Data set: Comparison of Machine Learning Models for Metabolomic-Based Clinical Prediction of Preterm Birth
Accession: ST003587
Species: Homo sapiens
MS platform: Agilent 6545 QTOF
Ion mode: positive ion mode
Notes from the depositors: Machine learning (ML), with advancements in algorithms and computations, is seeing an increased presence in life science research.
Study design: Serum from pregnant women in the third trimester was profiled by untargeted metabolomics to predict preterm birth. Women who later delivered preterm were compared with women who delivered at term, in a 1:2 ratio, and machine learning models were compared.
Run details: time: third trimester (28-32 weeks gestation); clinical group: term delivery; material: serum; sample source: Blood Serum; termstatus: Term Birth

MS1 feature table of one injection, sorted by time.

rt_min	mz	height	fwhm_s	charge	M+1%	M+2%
1.25	240.999	1.1e3	6	-	-	-
1.25	320.156	9.5e2	6	-	-	-
1.25	130.526	6.2e2	7	-	-	-
1.25	353.011	4.3e2	7	-	-	-
1.25	259.078	3.0e2	3	-	-	-
1.25	176.065	1.0e3	5	-	-	-
1.25	365.140	7.0e2	5	-	-	-
1.25	209.089	4.9e2	6	-	-	-
1.26	243.083	1.4e3	6	-	-	-
1.26	128.986	1.1e3	7	-	-	-
1.26	122.096	5.0e2	5	-	-	-
1.26	195.074	4.6e2	7	-	-	-
1.26	178.122	4.4e2	2	-	-	-
1.26	227.010	3.8e2	6	-	-	-
1.26	471.230	2.9e2	3	-	-	-
1.26	203.088	1.1e3	6	-	-	-
1.26	211.038	3.6e2	6	-	-	-
1.26	140.986	2.4e2	3	-	-	-
1.27	199.057	1.2e3	8	-	-	-
1.27	162.017	7.0e2	7	-	-	-
1.27	185.984	6.6e2	8	-	-	-
1.27	188.000	6.3e2	16	-	-	-
1.28	201.073	7.5e2	9	-	-	-
1.29	85.510	7.1e2	9	-	-	-
1.29	247.015	4.4e2	6	-	-	-
1.31	289.019	3.5e2	5	-	-	-
1.31	102.014	3.8e2	6	-	-	-
1.31	69.495	3.6e2	3	-	-	-
1.32	249.028	4.1e2	4	-	-	-
1.32	112.530	4.3e2	16	-	-	-
1.32	163.047	3.6e2	4	-	-	-
1.33	162.998	3.5e2	2	-	-	-
1.35	137.019	5.8e2	46	-	-	-
1.36	149.019	1.1e3	5	-	-	-
1.37	235.048	4.6e2	4	-	-	-
1.37	189.006	4.2e2	5	-	-	-
1.37	85.498	4.2e2	7	-	-	-
1.37	178.010	3.6e2	6	-	-	-
1.37	115.962	3.7e2	24	-	-	-
1.38	112.956	3.8e2	5	-	-	-
1.39	94.504	8.1e2	20	-	-	-
1.39	163.018	3.6e2	16	-	-	-
1.39	91.007	3.5e2	14	-	-	-
1.39	111.968	2.9e2	4	-	-	-
1.39	152.032	3.9e2	5	-	-	-
1.40	86.060	3.8e2	5	-	-	-
1.42	85.498	4.1e2	5	-	-	-
1.42	198.989	3.8e2	5	-	-	-
1.42	150.052	3.0e2	8	-	-	-
1.43	191.972	5.2e2	30	-	-	-
1.44	286.043	4.1e2	21	-	-	-
1.45	88.932	1.1e3	70	-	-	-
1.45	193.974	6.8e2	12	-	-	-
1.45	142.961	4.0e2	41	-	-	-
1.45	99.986	3.0e2	2	-	-	-
1.45	116.070	2.9e2	3	-	-	-
1.45	244.994	1.1e3	10	-	-	-
1.45	235.000	6.2e2	9	-	-	-
1.45	139.963	5.0e2	48	-	-	-
1.45	87.924	4.2e2	42	-	-	-
1.46	64.977	3.6e2	6	-	-	-
1.46	103.023	3.1e2	4	-	-	-
1.46	109.076	6.7e2	6	-	-	-
1.47	128.070	1.1e3	6	-	-	-
1.47	130.966	4.1e2	27	-	-	-
1.47	160.957	5.2e2	111	-	-	-
1.47	178.010	4.1e2	8	-	-	-
1.48	184.986	3.2e2	4	-	-	-
1.48	105.935	3.0e2	7	-	-	-
1.49	89.940	3.3e2	4	-	-	-
1.50	175.060	3.4e2	12	-	-	-
1.50	182.962	2.6e2	2	-	-	-
1.52	192.159	3.6e2	4	-	-	-
1.52	269.053	7.4e2	19	-	-	-
1.53	97.969	1.1e3	68	-	-	-
1.53	98.961	3.3e2	5	-	-	-
1.53	85.498	3.1e2	2	-	-	-
1.56	69.495	4.0e2	15	-	-	-
1.56	140.951	3.7e2	16	-	-	-
1.56	186.956	8.2e2	112	-	-	-
1.56	199.977	2.4e2	3	-	-	-
1.57	185.078	9.5e2	11	-	-	-
1.57	198.989	4.5e2	15	-	-	-
1.58	172.096	1.1e3	7	-	-	-
1.58	181.026	4.7e2	5	-	-	-
1.58	158.154	3.3e2	2	-	-	-
1.59	202.180	6.1e2	6	-	-	-
1.60	95.026	6.7e2	10	-	-	-
1.60	150.052	4.5e2	13	-	-	-
1.60	103.023	3.5e2	4	-	-	-
1.61	189.006	3.0e2	4	-	-	-
1.61	91.006	3.0e2	3	-	-	-
1.61	163.018	2.7e2	3	-	-	-
1.62	168.063	7.4e2	7	-	-	-
1.62	149.019	7.0e2	5	-	-	-
1.62	143.034	2.7e2	3	-	-	-
1.62	235.048	1.3e3	7	-	-	-
1.62	112.955	3.6e2	16	-	-	-
1.62	100.076	2.5e2	2	-	-	-
1.63	213.073	1.1e3	7	-	-	-
1.63	151.096	5.2e2	9	-	-	-
1.64	182.961	2.9e2	2	-	-	-
1.65	88.075	4.3e2	5	-	-	-
1.65	98.025	3.2e2	2	-	-	-
1.67	122.964	1.1e3	149	-	-	-
1.70	124.014	2.6e2	2	-	-	-
1.71	189.073	3.4e2	10	-	-	-
1.72	201.073	5.2e2	8	-	-	-
1.72	153.065	4.1e2	3	-	-	-
1.72	115.076	4.0e2	4	-	-	-
1.72	178.010	3.1e2	5	-	-	-
1.73	69.994	5.4e2	68	-	-	-
1.74	56.964	3.2e2	4	-	-	-
1.74	210.988	4.9e2	4	-	-	-
1.74	97.991	4.8e2	5	-	-	-
1.74	166.018	4.5e2	5	-	-	-
1.74	115.961	4.1e2	12	-	-	-
1.74	196.094	3.8e2	4	-	-	-
1.75	255.083	1.4e3	5	-	-	-
1.75	289.089	9.8e2	12	-	-	-
1.75	190.045	4.1e2	3	-	-	-
1.76	169.058	9.5e2	4	-	-	-
1.76	181.988	3.8e2	5	-	-	-
1.76	210.074	3.4e2	6	-	-	-
1.76	278.974	3.1e2	5	-	-	-
1.77	184.028	5.5e2	4	-	-	-
1.77	69.033	2.7e2	2	-	-	-
1.77	259.078	4.5e2	3	-	-	-
1.77	239.077	3.2e2	7	-	-	-
1.78	231.083	7.3e2	7	-	-	-
1.78	246.103	3.8e2	9	-	-	-
1.79	111.968	3.3e2	5	-	-	-
1.79	194.118	3.2e2	5	-	-	-
1.80	152.068	5.1e2	7	-	-	-
1.80	187.057	5.2e2	9	-	-	-
1.80	168.063	3.9e2	6	-	-	-
1.80	140.951	3.1e2	2	-	-	-
1.81	125.068	4.7e2	4	-	-	-
1.81	144.991	2.6e2	3	-	-	-
1.82	88.509	5.1e2	72	-	-	-
1.82	91.006	3.8e2	3	-	-	-
1.83	90.091	5.5e2	12	-	-	-
1.83	96.960	6.1e2	39	-	-	-
1.83	69.495	3.9e2	40	-	-	-
1.83	88.952	2.5e2	3	-	-	-
1.84	103.086	5.1e2	3	-	-	-
1.84	157.047	4.9e2	5	-	-	-
1.84	234.133	4.0e2	17	-	-	-
1.86	90.008	8.5e2	62	-	-	-
1.86	67.996	3.8e2	24	-	-	-
1.88	247.071	6.8e2	5	-	-	-
1.88	167.013	5.7e2	33	-	-	-
1.88	112.956	3.3e2	9	-	-	-
1.88	171.020	1.1e3	5	-	-	-
1.88	122.096	4.1e2	17	-	-	-
1.89	204.123	5.3e2	6	-	-	-
1.89	182.078	3.9e2	5	-	-	-
1.90	124.014	2.9e2	3	-	-	-
1.90	181.058	2.7e2	3	-	-	-
1.91	116.070	3.7e2	4	-	-	-
1.91	191.972	2.6e2	4	-	-	-
1.92	139.033	1.1e3	4	-	-	-
1.92	184.003	3.2e2	10	-	-	-
1.92	242.011	2.9e2	3	-	-	-
1.93	167.003	7.4e2	5	-	-	-
1.93	185.012	4.3e2	4	-	-	-
1.93	231.016	8.5e2	4	-	-	-
1.93	93.010	5.0e2	5	-	-	-
1.93	166.017	3.4e2	2	-	-	-
1.93	166.039	3.4e2	3	-	-	-
1.94	124.990	8.1e2	5	-	-	-
1.94	167.001	7.0e2	3	-	-	-
1.94	201.073	4.5e2	7	-	-	-
1.94	277.058	3.1e2	2	-	-	-
1.94	100.075	5.3e2	12	-	-	-
1.94	173.030	3.8e2	14	-	-	-
1.94	67.996	3.2e2	5	-	-	-
1.95	170.051	1.4e3	5	-	-	-
1.96	189.013	1.3e3	5	-	-	-
1.97	183.063	5.3e2	5	-	-	-
1.99	195.063	2.6e2	3	-	-	-
2.00	88.075	3.3e2	2	-	-	-
2.00	143.034	2.4e2	2	-	-	-
2.01	199.058	1.0e3	6	-	-	-
2.03	140.951	3.4e2	13	-	-	-
2.03	144.048	5.0e2	5	-	-	-
2.03	115.961	2.6e2	9	-	-	-
2.04	90.976	5.8e2	130	-	-	-
2.04	189.102	5.4e2	9	-	-	-
2.04	203.052	2.6e2	2	-	-	-
2.04	184.985	2.4e2	2	-	-	-
2.05	130.966	4.1e2	16	-	-	-
2.06	943.988	4.8e2	144	-	-	-
2.06	87.924	3.3e2	14	-	-	-
2.06	91.007	2.9e2	4	-	-	-
2.07	198.074	1.1e3	5	-	-	-
2.08	112.956	3.3e2	6	-	-	-
2.08	88.075	3.2e2	2	-	-	-
2.09	88.952	3.3e2	8	-	-	-
2.09	215.088	2.3e2	5	-	-	-
